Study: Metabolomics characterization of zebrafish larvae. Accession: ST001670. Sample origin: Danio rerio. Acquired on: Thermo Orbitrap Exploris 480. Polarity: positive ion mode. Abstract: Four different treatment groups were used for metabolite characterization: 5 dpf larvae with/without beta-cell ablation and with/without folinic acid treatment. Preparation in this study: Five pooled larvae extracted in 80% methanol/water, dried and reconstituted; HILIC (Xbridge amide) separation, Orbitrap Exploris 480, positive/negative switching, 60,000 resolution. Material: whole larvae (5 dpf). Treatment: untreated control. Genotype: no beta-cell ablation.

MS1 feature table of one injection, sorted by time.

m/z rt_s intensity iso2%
92.286 276 1.7e5 -
252.087 276 1.1e5 -
191.184 276 9.4e4 -
738.544 279 9.9e4 -
192.052 279 9.3e4 -
713.560 279 7.5e5 14
280.094 279 3.3e5 -
813.527 279 2.6e5 -
763.509 279 2.3e5 -
614.176 279 1.3e5 -
296.070 279 1.1e5 -
702.563 279 9.9e4 -
153.084 279 9.2e4 -
191.048 280 2.2e5 -
198.059 281 1.7e5 -
101.071 281 1.2e5 -
74.025 281 9.1e4 -
788.560 281 1.4e5 -
341.157 282 2.1e5 -
86.729 282 2.1e5 -
89.507 282 1.7e5 -
608.465 282 1.3e5 -
265.075 282 1.3e5 -
224.078 283 8.2e5 -
80.037 283 2.5e5 -
202.107 283 1.8e5 -
322.097 283 1.2e5 -
92.398 283 1.5e5 -
274.274 283 1.4e5 -
155.057 283 9.3e4 -
89.396 285 4.3e5 -
762.506 285 4.0e5 -
89.507 285 1.9e5 -
701.559 285 1.5e5 -
545.385 285 8.9e4 -
689.559 286 5.4e5 -
274.176 286 1.3e5 -
816.553 289 3.9e5 -
690.562 289 2.3e5 -
86.840 289 1.3e5 -
734.542 289 1.0e5 -
676.500 289 8.9e4 -
351.112 289 6.8e5 -
882.591 289 5.7e5 -
839.541 289 5.4e5 10
767.541 289 4.7e5 -
143.081 289 2.7e5 -
174.112 289 2.0e5 -
678.507 289 1.9e5 -
718.583 289 1.8e5 -
734.578 289 1.7e5 -
89.507 289 1.7e5 -
211.095 289 1.6e5 -
156.049 289 1.1e5 -
278.068 289 1.0e5 -
281.107 290 1.0e5 -
89.620 292 2.4e5 -
352.116 292 1.4e5 -
755.541 292 7.4e5 -
265.155 292 3.3e5 -
242.284 292 2.2e5 -
156.102 292 2.0e5 -
86.840 292 1.3e5 -
89.731 292 1.2e5 -
240.109 293 1.9e5 -
284.121 294 2.5e5 -
292.264 295 1.1e5 -
310.274 296 5.2e5 -
178.107 296 4.6e5 -
210.135 296 1.1e5 -
830.530 296 2.8e5 -
723.593 296 2.5e5 -
161.092 296 1.9e5 -
496.304 297 1.0e5 -
89.620 298 3.1e5 -
326.146 299 1.0e5 -
326.075 300 5.1e5 -
166.072 300 3.6e5 -
92.398 300 3.3e5 -
334.125 300 2.3e5 -
295.165 300 2.2e5 -
872.581 300 2.2e5 -
78.176 300 1.2e5 -
92.286 302 6.6e5 -
340.173 302 4.7e5 -
304.102 302 4.0e5 -
92.284 302 1.5e5 -
235.119 302 1.3e5 -
286.201 302 9.2e4 -
124.087 304 5.3e5 -
101.071 304 3.5e5 -
239.248 305 1.0e5 -
145.060 306 2.0e5 -
789.526 307 7.7e5 -
705.527 307 1.7e5 -
873.584 307 1.4e5 -
812.581 307 9.6e4 -
888.623 307 9.5e4 -
136.062 308 7.8e5 -
719.573 308 9.5e4 -
764.559 309 6.8e5 -
300.290 309 3.5e5 -
282.279 309 2.0e5 -
259.220 309 1.9e5 -
704.523 309 3.5e5 -
562.845 309 1.0e5 -
743.541 309 8.7e4 -
282.103 311 1.9e5 -
182.104 312 1.4e5 -
584.859 312 1.0e5 -
168.088 313 9.2e4 -
272.101 314 1.7e5 -
628.383 314 1.7e5 -
742.539 314 1.5e5 -
175.002 314 1.2e5 -
765.563 315 3.6e5 -
168.033 315 2.7e5 -
295.066 315 1.4e5 -
814.537 315 1.4e5 -
177.048 315 1.2e5 -
138.043 315 5.9e5 -
145.053 315 5.3e5 -
606.370 315 1.8e5 -
584.356 315 1.8e5 -
144.044 315 1.5e5 -
540.331 315 1.5e5 -
281.086 315 1.2e5 -
238.085 315 1.0e5 -
896.630 315 9.2e4 -
562.343 316 1.8e5 -
202.144 316 1.3e5 -
650.897 316 9.4e4 -
815.541 317 9.1e4 -
628.884 317 1.2e5 -
182.048 319 1.7e5 -
727.575 319 1.4e5 -
78.176 319 3.8e5 -
137.040 319 1.9e5 -
78.287 319 1.5e5 -
304.300 319 1.0e5 -
591.191 319 1.0e5 -
479.345 319 9.6e4 -
195.065 319 8.8e4 -
137.039 320 3.0e5 -
650.396 320 1.7e5 -
806.668 320 1.6e5 -
735.601 320 1.2e5 -
146.043 320 9.2e4 -
263.142 321 3.3e5 -
316.223 321 3.0e5 -
432.138 321 1.2e5 -
752.558 321 1.1e5 -
310.078 321 9.7e4 -
88.062 321 9.0e4 -
237.075 322 5.9e5 -
204.084 323 9.4e4 -
374.132 324 1.9e5 -
694.422 324 9.1e4 -
858.594 325 2.3e5 -
372.116 325 1.8e5 -
327.141 325 8.7e4 -
672.408 326 1.0e5 -
260.161 327 1.2e5 -
236.090 328 2.6e5 -
257.113 328 2.4e5 -
433.244 328 1.2e5 -
288.142 328 1.1e5 -
198.155 328 1.1e5 -
802.535 328 2.3e5 -
780.481 329 2.1e5 -
300.095 329 1.9e5 -
178.072 329 1.3e5 -
89.842 329 9.4e4 -
114.066 330 6.7e5 -
533.185 330 5.4e5 -
780.629 330 2.8e5 -
555.167 330 2.2e5 -
716.523 330 1.7e5 -
78.287 330 1.4e5 -
236.098 330 1.3e5 -
239.112 330 1.2e5 -
92.510 330 1.1e5 -
84.062 330 1.1e5 -
508.366 330 1.1e5 -
769.557 330 1.5e5 -
258.059 330 1.2e5 -
238.127 331 1.4e5 -
181.059 331 9.0e4 -
238.068 332 2.6e5 -
195.075 332 1.3e5 -
256.104 332 9.2e4 -
166.068 332 1.3e5 -
188.092 333 3.0e5 -
79.029 333 2.0e5 -
692.523 333 1.7e5 -
477.185 333 1.1e5 -
196.083 333 1.1e5 -
756.509 333 9.4e4 -
195.123 333 8.8e4 -
241.101 334 1.3e5 -
237.123 336 1.1e5 -
459.148 336 1.8e5 -
278.106 337 5.0e5 -
86.727 337 3.3e5 -
780.648 337 3.0e5 -
78.176 337 2.9e5 -
780.629 337 2.5e5 -
184.073 337 2.2e5 -
883.604 337 1.6e5 -
86.953 337 1.4e5 -
803.540 337 1.3e5 -
672.409 337 1.1e5 -
221.080 337 9.7e4 -
498.165 338 9.7e4 -
261.079 338 4.8e5 -
859.603 338 1.2e5 -
893.615 338 1.1e5 -
523.873 338 8.7e4 -
86.840 339 7.2e5 -
240.080 339 4.8e5 -
351.152 339 1.6e5 -
86.953 339 1.4e5 -
89.842 339 1.3e5 -
712.266 339 1.1e5 -
839.608 339 1.1e5 -
776.520 339 8.8e4 -
738.507 340 8.3e5 -
273.121 340 2.2e5 -
82.048 340 1.9e5 -
167.076 340 1.7e5 -
84.062 340 1.3e5 -
816.591 340 1.1e5 -
195.141 340 9.3e4 -
238.114 340 6.3e5 -
302.207 340 5.9e5 -
497.162 340 4.7e5 -
218.067 340 1.5e5 -
277.104 341 1.1e5 -
269.108 341 9.8e4 -
501.860 342 9.6e4 -
401.143 342 3.9e5 -
494.350 342 1.0e5 -
238.123 343 1.6e5 -
268.104 344 6.9e5 -
296.146 344 3.3e5 -
165.054 344 3.0e5 -
276.050 344 2.7e5 -
345.144 344 1.0e5 -
875.599 344 8.7e4 -
194.104 344 1.3e5 -
89.618 345 3.1e5 -
501.359 345 1.4e5 -
295.166 346 3.9e5 -
838.606 346 2.2e5 -
174.059 346 1.8e5 -
89.843 346 1.6e5 -
797.587 346 1.0e5 -
92.622 346 9.7e4 -
85.076 346 1.2e5 -
175.144 348 1.7e5 -
740.517 348 1.4e5 -
78.176 348 1.4e5 -
164.047 348 1.0e5 -
824.610 348 1.0e5 -
101.071 349 2.0e5 -
327.106 349 1.3e5 -
124.087 349 9.6e4 -
121.076 350 1.2e5 -
82.399 350 8.7e4 -
82.053 350 4.5e5 -
86.953 350 1.8e5 -
874.596 350 1.4e5 -
618.458 350 9.5e4 -
164.064 350 8.8e4 -
719.542 351 2.0e5 -
662.484 353 1.2e5 -
835.597 354 2.9e5 -
772.584 354 1.1e5 -
297.081 354 9.2e4 -
92.622 354 9.2e4 -
718.538 355 4.2e5 -
82.053 355 3.7e5 -
89.729 355 1.9e5 -
750.537 355 1.7e5 -
82.400 355 1.0e5 -
806.491 355 3.6e5 -
92.510 355 1.8e5 -
188.067 356 6.2e5 -
791.579 356 5.9e5 -
823.603 356 3.3e5 -
186.039 356 3.1e5 -
127.087 356 2.5e5 -
807.673 356 1.7e5 -
508.366 356 1.0e5 -
153.102 357 1.4e5 -
523.372 357 1.2e5 -
748.527 357 4.3e5 -
89.843 357 2.2e5 -
92.622 357 9.0e4 -
733.558 358 7.0e5 -
822.599 358 6.6e5 -
744.555 358 6.4e5 -
792.589 358 6.2e5 -
717.591 358 6.0e5 14
766.530 358 4.5e5 -
778.573 358 3.6e5 -
785.585 358 3.5e5 -
770.569 358 1.9e5 -
86.953 358 1.7e5 -
807.474 358 1.6e5 -
852.605 358 1.6e5 -
201.645 358 1.0e5 -
224.042 358 1.0e5 -
294.155 358 1.0e5 -
171.113 359 6.8e5 -
766.574 359 4.4e5 -
866.624 359 2.1e5 -
676.499 359 9.1e4 -
238.058 359 3.8e5 -
82.053 361 6.1e5 -
245.095 362 2.4e5 -
767.534 362 1.1e5 -
701.576 362 9.1e4 -
82.053 363 5.5e5 -
806.471 363 4.1e5 -
790.537 363 3.7e5 -
806.668 363 3.6e5 -
89.843 363 2.3e5 -
92.510 363 1.9e5 -
734.563 363 1.7e5 -
731.606 363 1.5e5 -
746.565 363 1.5e5 -
806.697 363 1.4e5 -
723.516 363 1.2e5 -
84.948 363 1.1e5 -
749.619 363 1.0e5 -
92.622 363 8.7e4 -
260.186 363 4.4e5 -
806.443 363 1.4e5 -
896.631 363 1.2e5 -
479.345 363 1.2e5 -
261.189 365 9.1e4 -
700.572 366 1.8e5 -
346.332 366 1.6e5 -
160.043 367 2.7e5 -
276.127 368 8.0e5 4
864.623 368 6.7e5 -
828.552 368 5.9e5 -
707.543 368 4.7e5 -
202.071 368 4.2e5 -
722.512 368 2.8e5 -
274.201 368 1.9e5 -
89.729 368 1.6e5 -
246.096 368 1.1e5 -
496.340 368 1.1e5 -
141.999 368 2.5e5 -
690.545 368 9.5e4 -
288.155 368 9.4e4 -
82.053 369 5.6e5 -
155.054 369 9.4e4 -
142.086 369 9.1e4 -
160.097 370 9.9e4 -
178.053 371 5.9e5 -
534.312 371 1.6e5 -
541.264 371 1.6e5 -
326.378 371 1.1e5 -
526.153 371 1.0e5 -
578.339 371 9.6e4 -
170.075 371 8.7e4 -
252.127 372 4.9e5 -
446.260 372 4.9e5 -
646.417 372 3.6e5 -
490.286 372 3.1e5 -
330.166 372 1.8e5 -
215.062 372 1.6e5 -
203.103 372 1.4e5 -
341.181 372 1.3e5 -
243.198 372 1.2e5 -
225.085 372 1.2e5 -
169.067 372 9.3e4 -
402.234 372 8.2e5 -
275.110 372 6.8e5 -
244.201 372 6.8e5 -
297.155 372 6.5e5 -
226.128 372 4.8e5 -
262.111 372 4.2e5 -
228.138 372 3.8e5 -
447.151 372 3.4e5 -
212.135 372 3.3e5 -
363.163 372 3.1e5 -
302.305 372 2.9e5 -
360.363 372 2.9e5 -
221.116 372 2.8e5 -
366.133 372 1.9e5 -
90.055 372 1.8e5 -
194.124 372 1.6e5 -
127.032 372 1.5e5 -
240.144 372 1.5e5 -
284.170 372 1.4e5 -
232.149 372 1.3e5 -
